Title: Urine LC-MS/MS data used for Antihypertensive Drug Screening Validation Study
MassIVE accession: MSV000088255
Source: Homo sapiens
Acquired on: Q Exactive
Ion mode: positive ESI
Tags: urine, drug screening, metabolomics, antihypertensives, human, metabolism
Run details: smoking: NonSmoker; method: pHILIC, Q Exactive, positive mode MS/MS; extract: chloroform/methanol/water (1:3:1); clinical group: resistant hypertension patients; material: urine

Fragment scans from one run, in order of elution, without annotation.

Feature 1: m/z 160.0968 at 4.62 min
53.003 = 7; 57.070 = 100; 76.040 = 47; 85.065 = 31; 90.037 = 7

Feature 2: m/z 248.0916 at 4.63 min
56.050 = 10; 65.039 = 5; 69.070 = 5; 84.044 = 100; 91.054 = 73;
92.057 = 5; 102.055 = 14; 130.050 = 87; 135.117 = 3; 136.075 = 3;
137.079 = 3; 153.127 = 5; 231.143 = 6

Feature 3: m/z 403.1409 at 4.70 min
149.106 = 8; 165.099 = 10; 220.004 = 14; 235.999 = 6; 362.112 = 100

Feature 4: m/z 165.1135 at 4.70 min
66.034 = 44; 83.060 = 10; 101.025 = 4; 107.060 = 100; 124.087 = 58;
148.087 = 68; 165.113 = 37

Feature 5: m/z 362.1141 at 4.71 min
100.930 = 2; 117.844 = 2; 120.154 = 2; 149.106 = 21; 160.056 = 2;
165.099 = 27; 220.004 = 25; 223.012 = 2; 235.998 = 12; 275.947 = 2;
362.112 = 100

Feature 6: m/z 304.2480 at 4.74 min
53.003 = 6; 55.055 = 12; 69.070 = 73; 85.029 = 19; 111.116 = 100;
199.168 = 12

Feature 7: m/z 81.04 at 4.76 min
53.998 = 33; 54.034 = 100

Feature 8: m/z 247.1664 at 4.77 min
84.044 = 15; 91.054 = 25; 103.055 = 7; 124.087 = 100; 130.066 = 13;
131.049 = 8; 136.075 = 13; 148.087 = 6

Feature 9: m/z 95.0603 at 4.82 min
53.998 = 100; 54.034 = 67; 68.050 = 3; 95.060 = 24

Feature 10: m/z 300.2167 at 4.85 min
56.965 = 5; 57.034 = 4; 60.081 = 5; 69.070 = 17; 85.029 = 100;
89.060 = 3; 139.111 = 5; 241.142 = 16; 300.216 = 35

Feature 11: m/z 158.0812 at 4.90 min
55.055 = 70; 59.049 = 3; 83.049 = 100; 98.060 = 4; 112.076 = 3;
140.107 = 5; 158.083 = 3

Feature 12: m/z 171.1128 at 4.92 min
55.055 = 5; 56.050 = 5; 57.057 = 10; 72.045 = 12; 84.045 = 26;
84.081 = 11; 89.071 = 6; 108.081 = 8; 114.091 = 3; 125.108 = 100;
126.092 = 4; 130.050 = 17; 130.087 = 3; 142.087 = 5; 154.087 = 5;
171.113 = 89

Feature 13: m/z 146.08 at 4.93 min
62.929 = 100; 76.039 = 4; 104.046 = 6; 121.967 = 52; 122.969 = 41

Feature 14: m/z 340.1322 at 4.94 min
53.039 = 4; 65.039 = 24; 67.054 = 5; 70.065 = 13; 71.024 = 7;
79.054 = 14; 80.050 = 6; 81.070 = 20; 82.065 = 3; 89.038 = 35;
91.054 = 63; 95.049 = 12; 97.065 = 8; 107.049 = 6; 108.080 = 3;
109.064 = 9; 110.073 = 3; 110.096 = 100; 125.108 = 11; 126.092 = 85;
127.123 = 71; 135.056 = 4; 141.102 = 10; 143.095 = 13; 143.119 = 65;
151.087 = 7; 153.103 = 28; 155.016 = 16; 168.113 = 7; 169.098 = 16;
169.121 = 6; 171.012 = 3; 184.108 = 8; 185.115 = 6; 322.123 = 3;
340.134 = 88

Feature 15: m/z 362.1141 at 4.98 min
54.049 = 2; 71.036 = 2; 76.875 = 3; 86.862 = 2; 149.105 = 18;
152.903 = 3; 165.101 = 22; 220.004 = 21; 220.764 = 3; 235.998 = 16;
259.976 = 3; 362.112 = 100

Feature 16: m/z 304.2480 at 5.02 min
53.002 = 5; 55.055 = 11; 69.070 = 79; 85.029 = 3; 111.116 = 100;
199.168 = 13

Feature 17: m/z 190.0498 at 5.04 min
87.019 = 5; 89.039 = 17; 116.050 = 27; 116.071 = 4; 130.025 = 7;
149.023 = 4; 162.055 = 100; 190.051 = 48

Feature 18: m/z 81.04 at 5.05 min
53.998 = 37; 54.034 = 100

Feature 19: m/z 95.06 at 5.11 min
53.998 = 100; 54.034 = 63; 68.050 = 3; 95.060 = 24

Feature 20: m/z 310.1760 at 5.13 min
56.050 = 4; 79.055 = 4; 83.060 = 6; 84.044 = 68; 85.029 = 29;
91.054 = 45; 101.071 = 4; 129.065 = 13; 130.050 = 100; 136.075 = 11;
147.077 = 11; 247.107 = 4; 248.090 = 9; 265.120 = 14

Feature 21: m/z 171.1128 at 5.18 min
55.055 = 6; 57.057 = 8; 72.045 = 12; 83.086 = 4; 84.045 = 22;
84.081 = 8; 89.071 = 7; 105.033 = 9; 108.081 = 8; 112.076 = 4;
114.091 = 4; 121.967 = 17; 123.965 = 8; 125.108 = 100; 126.092 = 8;
129.065 = 4; 130.050 = 30; 144.983 = 7; 146.980 = 5; 152.071 = 10;
153.103 = 4; 154.087 = 4; 166.049 = 4; 171.113 = 81

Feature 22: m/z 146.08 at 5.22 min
62.929 = 100; 103.955 = 5; 121.967 = 54; 122.970 = 45

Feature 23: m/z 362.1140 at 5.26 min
64.938 = 2; 105.927 = 2; 149.105 = 21; 154.851 = 3; 165.101 = 13;
204.954 = 3; 210.020 = 4; 220.003 = 22; 235.998 = 13; 261.029 = 4;
300.089 = 3; 362.112 = 100

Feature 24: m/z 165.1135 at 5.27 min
66.034 = 33; 83.061 = 9; 101.079 = 9; 107.060 = 100; 124.087 = 61;
148.087 = 56; 165.113 = 28

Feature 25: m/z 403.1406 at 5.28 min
149.105 = 12; 165.100 = 6; 220.003 = 11; 235.999 = 8; 362.112 = 100

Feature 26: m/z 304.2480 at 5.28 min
53.003 = 4; 55.055 = 13; 69.070 = 74; 85.029 = 8; 111.116 = 100;
199.169 = 13

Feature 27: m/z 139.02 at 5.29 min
56.965 = 100; 76.935 = 4; 79.064 = 5; 93.044 = 4; 111.055 = 17;
111.092 = 4; 121.039 = 4

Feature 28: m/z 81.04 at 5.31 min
53.998 = 38; 54.034 = 100

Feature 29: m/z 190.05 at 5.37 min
87.019 = 14; 89.039 = 19; 110.060 = 4; 116.049 = 24; 116.071 = 4;
130.025 = 4; 134.059 = 5; 149.023 = 5; 162.055 = 100; 190.051 = 52

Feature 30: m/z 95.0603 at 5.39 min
53.998 = 100; 54.034 = 86; 68.050 = 4; 95.060 = 28
